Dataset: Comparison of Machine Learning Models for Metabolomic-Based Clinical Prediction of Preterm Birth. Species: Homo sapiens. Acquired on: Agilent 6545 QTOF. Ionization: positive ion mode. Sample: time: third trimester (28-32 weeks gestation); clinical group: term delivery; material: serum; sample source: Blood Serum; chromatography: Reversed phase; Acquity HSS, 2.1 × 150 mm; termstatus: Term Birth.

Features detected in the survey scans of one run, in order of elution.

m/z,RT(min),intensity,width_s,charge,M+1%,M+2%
693.474,10.72,4.0e3,10,-,-,-
142.976,10.72,9.9e2,56,-,-,-
311.197,10.73,1.1e3,8,-,-,-
567.887,10.73,2.0e3,13,2,62,-
503.353,10.73,1.1e3,6,-,-,-
371.275,10.73,1.1e3,14,-,-,-
883.594,10.73,9.8e2,12,-,-,-
451.315,10.74,1.2e3,13,-,-,-
327.249,10.74,1.7e3,23,1,17,-
450.814,10.76,2.5e3,13,-,-,-
453.292,10.77,5.8e3,12,2,50,-
101.949,10.78,1.2e3,55,-,-,-
354.262,10.78,1.0e3,4,-,-,-
508.374,10.78,8.7e2,5,-,-,-
465.244,10.79,1.2e3,7,-,-,-
548.352,10.80,4.5e3,12,1,20,-
233.189,10.80,1.1e3,4,-,-,-
218.153,10.80,9.6e2,3,-,-,-
335.124,10.80,8.2e2,4,-,-,-
665.926,10.81,9.1e2,13,2,48,-
400.244,10.81,9.3e2,4,1,26,-
548.853,10.82,2.4e3,13,2,38,-
567.348,10.82,2.1e3,5,1,37,-
281.171,10.82,1.2e3,5,1,28,-
665.425,10.82,1.4e3,14,1,31,-
545.874,10.83,2.3e3,12,2,59,-
351.249,10.86,9.7e2,9,-,-,-
409.197,10.87,2.3e3,4,-,-,-
431.278,10.88,4.3e3,11,1,15,-
428.800,10.88,1.5e3,12,2,49,-
379.187,10.89,4.7e3,3,1,17,-
649.448,10.89,2.1e3,10,1,31,-
643.412,10.89,1.7e3,13,2,70,-
124.964,10.89,1.2e3,140,-,-,-
431.780,10.90,1.6e3,13,-,-,-
640.934,10.90,1.1e3,11,-,-,-
91.504,10.91,3.9e3,142,-,-,-
140.068,10.91,1.5e3,5,-,-,-
354.262,10.91,1.2e3,3,1,33,-
567.348,10.92,1.6e3,2,1,36,-
839.568,10.92,1.4e3,10,1,45,-
309.205,10.92,1.2e3,3,-,-,-
326.231,10.92,8.6e2,3,-,-,-
490.335,10.92,1.1e3,3,1,40,-
339.157,10.93,3.1e3,4,1,18,39
695.396,10.93,1.7e3,2,1,35,-
517.273,10.93,8.4e2,2,-,-,-
465.244,10.94,1.7e3,4,1,24,-
280.160,10.94,1.5e3,5,-,-,-
369.126,10.94,1.4e3,2,-,-,-
523.861,10.95,2.5e3,12,2,56,-
579.291,10.95,6.5e3,3,1,26,6
91.007,10.95,1.2e3,112,-,-,-
526.339,10.97,4.1e3,14,2,61,-
324.216,10.97,2.6e3,5,-,-,-
409.197,10.97,1.8e3,6,1,25,-
411.092,10.97,1.3e3,4,1,41,-
438.286,10.98,1.0e3,13,-,-,-
621.399,10.99,2.0e3,13,2,64,-
618.921,11.00,1.2e3,14,-,-,-
409.767,11.01,9.4e2,11,-,-,-
315.228,11.02,9.9e2,9,-,-,-
795.542,11.04,1.7e3,10,1,37,-
619.422,11.04,9.5e2,10,-,-,-
379.187,11.04,5.0e3,6,1,20,-
504.827,11.04,2.4e3,13,2,31,-
354.262,11.04,1.6e3,4,1,21,-
309.205,11.04,1.5e3,4,-,-,-
409.265,11.05,2.4e3,11,-,-,-
353.207,11.05,1.1e3,4,-,-,-
349.176,11.07,6.5e3,4,1,18,-
605.421,11.08,1.1e3,9,-,-,-
504.325,11.08,4.1e3,13,-,-,-
501.848,11.08,2.2e3,13,2,51,-
503.353,11.08,1.0e3,5,-,-,-
319.223,11.09,1.4e3,12,1,21,-
331.222,11.09,2.1e3,5,-,-,-
459.327,11.09,1.5e3,5,1,22,-
596.908,11.09,1.2e3,14,2,69,-
327.228,11.09,1.1e3,4,-,-,-
415.301,11.11,2.5e3,4,1,23,-
283.223,11.13,5.7e3,5,1,13,-
327.249,11.13,5.0e3,5,1,14,-
599.386,11.13,2.2e3,12,2,64,-
371.275,11.14,2.9e3,4,1,20,-
186.583,11.14,1.7e3,4,2,23,-
157.083,11.14,1.2e3,76,-,-,-
581.364,11.17,1.3e3,8,-,-,-
201.975,11.18,1.2e3,89,-,-,-
480.336,11.19,9.1e2,12,2,39,-
482.313,11.20,3.3e3,12,2,50,-
577.372,11.21,2.6e3,13,2,56,-
479.835,11.21,1.7e3,12,-,-,-
361.176,11.21,1.5e3,6,-,-,-
297.239,11.21,1.1e3,12,-,-,-
751.515,11.21,1.5e3,11,-,-,-
574.895,11.24,1.3e3,12,2,65,-
349.176,11.28,1.2e3,4,-,-,-
391.186,11.30,9.0e2,11,1,30,-
439.187,11.31,1.2e3,4,1,32,47
509.307,11.34,1.6e3,7,1,29,-
552.881,11.34,1.3e3,14,1,24,-
331.222,11.34,9.2e2,5,-,-,-
460.299,11.35,2.4e3,12,2,48,-
375.249,11.35,8.3e2,6,-,-,-
555.359,11.36,2.3e3,12,2,59,-
321.239,11.36,1.2e3,6,-,-,-
457.821,11.36,1.1e3,13,2,61,-
361.176,11.36,1.4e3,9,1,27,-
650.420,11.37,9.2e2,13,2,72,-
707.489,11.40,8.7e2,10,-,-,-
271.165,11.42,1.4e3,4,-,-,-
182.961,11.42,1.0e3,98,-,-,-
467.307,11.42,9.3e2,13,2,51,-
313.213,11.45,4.4e3,4,1,18,-
533.848,11.45,1.0e3,14,-,-,-
605.421,11.45,8.4e2,5,1,31,-
479.260,11.46,1.7e3,5,1,25,-
533.346,11.47,1.9e3,14,1,23,-
628.406,11.47,9.6e2,13,-,-,-
561.395,11.48,9.8e2,6,-,-,-
723.427,11.48,8.4e2,4,1,42,-
530.868,11.51,1.3e3,12,2,56,-
353.172,11.51,8.5e2,4,-,-,-
517.369,11.52,1.1e3,5,1,25,-
438.286,11.54,1.3e3,13,-,-,-
233.189,11.55,1.0e3,4,-,-,-
473.343,11.55,1.0e3,6,-,-,-
325.213,11.55,9.6e2,6,-,-,-
429.317,11.56,8.6e2,6,-,-,-
223.987,11.58,1.1e3,104,-,-,-
606.393,11.60,1.0e3,14,-,-,-
512.502,11.61,2.9e3,6,1,31,-
511.333,11.62,1.8e3,12,-,-,-
508.855,11.62,1.0e3,12,1,24,-
228.232,11.69,1.3e3,4,-,-,-
549.338,11.72,2.5e3,3,1,29,-
493.275,11.73,1.8e3,4,1,27,-
297.239,11.77,1.9e3,5,1,17,-
315.229,11.77,1.6e3,3,-,-,-
341.265,11.78,1.2e3,4,-,-,-
199.169,11.79,2.7e3,3,1,17,-
111.116,11.79,1.9e3,4,-,-,-
332.278,11.79,1.2e3,5,1,22,-
489.320,11.80,1.1e3,12,1,23,-
584.380,11.80,1.1e3,12,-,-,-
313.233,11.83,1.0e3,4,-,-,-
303.230,11.84,9.4e2,4,-,-,-
105.953,11.84,1.6e3,93,-,-,-
359.150,11.84,1.4e3,4,1,26,37
103.955,11.88,4.1e3,104,-,-,-
562.367,11.90,9.0e2,12,-,-,-
466.533,11.92,2.1e3,8,1,35,-
449.227,11.93,8.3e2,3,-,-,-
335.150,11.94,2.1e3,4,-,-,-
146.980,11.96,6.5e3,93,-,-,-
355.280,11.99,1.5e3,9,1,28,-
311.254,12.00,3.0e3,7,1,17,-
540.533,12.02,4.0e3,6,1,30,-
489.353,12.04,2.3e3,4,1,29,-
751.458,12.04,8.4e2,3,1,39,-
460.362,12.04,3.7e3,4,1,26,-
509.380,12.04,2.6e3,3,1,25,-
497.283,12.04,1.2e3,3,-,-,-
531.364,12.04,1.1e3,2,-,-,-
475.302,12.05,4.0e3,3,1,22,-
432.330,12.05,2.2e3,3,1,28,-
533.379,12.05,1.4e3,4,1,29,-
527.255,12.05,1.2e3,3,1,29,-
397.293,12.05,9.3e2,3,-,-,-
226.951,12.05,3.0e3,3,-,-,-
415.304,12.05,1.5e3,3,1,26,-
90.976,12.05,1.5e3,4,-,-,-
326.162,12.05,1.2e3,5,-,-,-
487.338,12.06,9.2e2,4,1,33,-
491.367,12.06,9.1e2,4,1,28,-
537.339,12.07,1.4e3,3,1,26,-
485.110,12.08,2.1e3,3,1,37,23
507.292,12.08,1.8e3,5,-,-,-
475.337,12.09,1.1e3,5,-,-,-
531.381,12.10,9.6e2,6,1,38,-
487.357,12.13,1.0e3,6,-,-,-
443.332,12.14,9.9e2,7,-,-,-
124.087,12.17,2.1e3,121,-,-,-
373.210,12.21,4.9e3,4,1,21,-
329.246,12.21,4.4e3,3,1,21,-
441.199,12.22,1.0e3,5,-,-,-
563.354,12.22,2.8e3,4,1,27,-
123.091,12.23,2.3e3,277,-,-,-
453.153,12.24,9.7e2,5,-,-,-
352.177,12.26,3.9e3,4,1,20,31
311.149,12.27,1.5e3,5,1,20,42
118.122,12.31,1.6e3,172,-,-,-
520.580,12.31,9.0e2,12,1,48,-
490.352,12.32,2.1e3,4,-,-,-
126.967,12.32,1.1e3,14,-,-,-
114.956,12.33,1.2e3,7,-,-,-
809.499,12.36,1.4e3,2,1,42,-
349.209,12.37,2.2e3,3,1,20,-
305.246,12.37,3.3e3,3,1,24,-
